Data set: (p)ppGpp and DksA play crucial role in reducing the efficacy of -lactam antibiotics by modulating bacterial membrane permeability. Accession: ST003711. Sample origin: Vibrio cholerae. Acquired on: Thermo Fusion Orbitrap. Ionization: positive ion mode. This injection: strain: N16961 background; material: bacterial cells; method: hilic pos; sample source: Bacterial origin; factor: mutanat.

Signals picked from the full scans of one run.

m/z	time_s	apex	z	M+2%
758.2217	222	1.0e4	-	-
281.2588	222	9.1e3	-	-
438.8295	222	6.6e3	-	-
151.0965	222	5.0e3	-	-
168.0516	224	2.8e4	-	-
287.1112	224	1.6e4	-	-
229.9666	224	8.2e3	-	-
378.3341	224	7.3e3	-	-
216.1595	224	5.1e3	-	-
621.6291	224	5.1e3	-	-
221.0184	224	5.0e3	-	-
638.7900	224	4.6e3	-	-
262.1801	224	4.2e3	-	-
153.0538	226	3.3e4	-	-
210.0622	226	1.6e4	-	-
248.0181	226	1.5e4	-	-
182.0785	226	1.2e4	-	-
164.0917	226	1.0e4	-	-
756.9227	226	9.3e3	-	-
197.1145	226	8.7e3	-	-
292.9938	226	7.9e3	-	-
263.1000	226	7.9e3	-	-
471.7664	226	7.5e3	-	-
334.1121	226	7.4e3	-	-
474.9508	226	4.6e3	-	-
529.7251	226	4.6e3	-	-
303.1061	227	5.4e4	-	-
325.0881	227	1.9e4	-	-
252.1887	227	1.3e4	-	-
261.1962	227	1.1e4	-	-
153.0407	227	8.8e3	-	-
547.6962	227	8.7e3	-	-
359.9835	227	7.4e3	-	-
489.7377	227	7.4e3	-	-
265.1912	227	7.2e3	-	-
611.1849	227	6.9e3	-	-
559.6759	227	6.6e3	-	-
398.1435	227	6.4e3	-	-
135.0302	227	4.3e3	-	-
258.1700	229	4.2e4	1	-
413.8076	229	2.7e4	-	-
342.0868	229	2.7e4	-	-
155.0676	229	1.9e4	-	-
563.6701	229	1.4e4	-	-
545.6988	229	1.3e4	-	-
181.0469	229	9.0e3	-	-
620.4001	229	7.2e3	-	-
711.5357	229	6.2e3	-	-
485.7432	229	5.9e3	-	-
635.6059	229	5.6e3	-	-
473.7638	229	5.6e3	-	-
364.8969	229	5.3e3	-	-
531.7223	229	5.3e3	-	-
166.0360	229	5.0e3	-	-
624.8134	229	4.9e3	-	-
347.1239	229	4.7e3	-	-
169.0374	229	4.6e3	-	-
183.0626	231	3.5e4	-	-
367.2381	231	2.6e4	-	-
411.8104	231	2.4e4	-	-
210.1098	231	2.3e4	-	-
561.6726	231	1.3e4	-	-
337.8778	231	1.1e4	-	-
490.9246	231	9.5e3	-	-
339.8750	231	9.4e3	-	-
399.8311	231	8.5e3	-	-
472.9534	231	8.0e3	-	-
247.9713	231	7.6e3	-	-
550.0704	231	7.2e3	-	-
377.8310	231	7.2e3	-	-
354.2259	231	7.0e3	-	-
167.0676	231	6.3e3	-	-
565.6677	231	5.7e3	-	-
695.5617	231	5.5e3	-	-
414.9948	231	5.4e3	-	-
498.7854	231	4.9e3	-	-
639.6005	231	4.8e3	-	-
440.8269	231	4.6e3	-	-
395.8365	233	1.7e4	-	-
184.0466	233	1.6e4	-	-
488.9273	233	1.2e4	-	-
154.0836	233	1.2e4	-	-
636.3735	233	1.2e4	-	-
487.7404	233	9.4e3	-	-
257.9427	233	8.7e3	-	-
337.3143	233	7.3e3	-	-
304.1095	233	6.8e3	-	-
549.6938	233	5.7e3	-	-
175.0420	233	5.6e3	-	-
357.2403	233	5.5e3	-	-
514.7596	233	5.4e3	-	-
619.6320	233	5.0e3	-	-
236.1572	233	5.0e3	-	-
116.0165	233	4.7e3	-	-
469.7692	233	4.6e3	-	-
578.3173	233	4.4e3	-	-
598.4176	235	3.2e4	1	-
211.9945	235	2.1e4	-	-
191.0096	235	2.0e4	-	-
397.8337	235	1.7e4	-	-
415.8050	235	1.7e4	-	-
136.0216	235	1.3e4	-	-
306.0600	235	8.0e3	-	-
137.1325	235	6.3e3	-	-
588.6920	235	5.9e3	-	-
566.0445	235	5.4e3	-	-
510.3278	235	5.3e3	-	-
538.1630	235	4.7e3	-	-
388.3424	235	4.7e3	-	-
430.2437	236	1.3e4	-	-
219.0028	236	1.0e4	-	-
156.0516	236	7.7e3	-	-
637.6030	236	7.7e3	-	-
255.2431	236	6.9e3	-	-
293.1531	236	6.5e3	-	-
427.3784	236	6.3e3	-	-
256.0695	236	6.0e3	-	-
306.1171	236	5.4e3	-	-
140.0567	236	4.9e3	-	-
840.6404	238	1.3e4	-	-
906.3868	238	8.4e3	-	-
266.7531	238	5.2e3	-	-
154.0612	238	5.1e3	-	-
113.0459	238	4.8e3	-	-
350.3266	240	1.9e4	-	-
363.7097	240	1.6e4	-	-
345.7385	240	1.1e4	-	-
361.7124	240	1.1e4	-	-
347.7358	240	1.1e4	-	-
264.2533	240	4.9e3	-	-
606.2914	240	4.5e3	-	-
243.1829	242	2.4e4	2	-
684.2030	242	1.1e4	-	-
485.3588	242	8.5e3	-	-
950.2426	242	6.8e3	-	-
474.5742	242	6.6e3	-	-
910.3812	242	5.8e3	-	-
513.5724	242	5.8e3	-	-
844.6352	242	5.3e3	-	-
873.4776	242	4.5e3	-	-
912.3784	242	4.4e3	-	-
340.6855	243	1.2e4	-	-
878.5048	243	1.1e4	-	-
495.6010	243	1.0e4	-	-
824.6664	243	9.2e3	-	-
924.3582	243	8.0e3	-	-
908.3841	243	8.0e3	-	-
178.0355	243	7.4e3	-	-
167.1543	243	6.7e3	-	-
922.3610	243	6.5e3	-	-
99.0806	243	6.2e3	-	-
913.3396	243	5.9e3	-	-
886.4939	243	4.4e3	-	-
83.0605	245	1.3e4	-	-
861.5700	245	1.3e4	-	-
864.5281	245	1.2e4	-	-
885.4575	245	1.0e4	-	-
882.4996	245	8.9e3	-	-
887.4549	245	8.3e3	-	-
884.4964	245	7.2e3	-	-
927.3162	245	7.1e3	-	-
569.5335	245	6.3e3	-	-
362.9740	245	6.0e3	-	-
865.5645	245	4.8e3	-	-
259.1653	247	5.1e4	1	-
281.2588	247	2.5e4	-	-
773.8578	247	1.9e4	-	-
244.0928	247	1.8e4	-	-
859.5726	247	1.4e4	-	-
779.8495	247	9.5e3	-	-
194.1387	247	9.3e3	-	-
803.7372	247	9.1e3	-	-
121.0397	247	8.2e3	-	-
792.7904	247	8.1e3	-	-
901.4314	247	8.0e3	-	-
771.8613	247	7.9e3	-	-
813.7197	247	7.4e3	-	-
805.7345	247	6.5e3	-	-
778.8139	247	6.4e3	-	-
802.7761	247	6.2e3	-	-
293.1748	247	6.1e3	-	-
890.4132	247	5.4e3	-	-
532.4396	247	5.1e3	-	-
911.3423	247	4.6e3	-	-
943.2905	247	4.4e3	-	-
247.0938	249	5.0e4	-	-
297.1212	249	2.9e4	-	-
317.2184	249	2.2e4	-	-
845.5960	249	1.2e4	-	-
819.3630	249	7.1e3	-	-
664.4915	249	7.0e3	-	-
100.0758	249	5.5e3	-	-
532.6266	249	5.4e3	-	-
969.1754	249	5.3e3	-	-
444.4049	249	4.2e3	-	-
290.8602	251	2.9e4	-	-
380.7667	251	2.0e4	-	-
235.1540	251	1.9e4	-	-
511.5750	251	8.3e3	-	-
274.8863	251	8.2e3	-	-
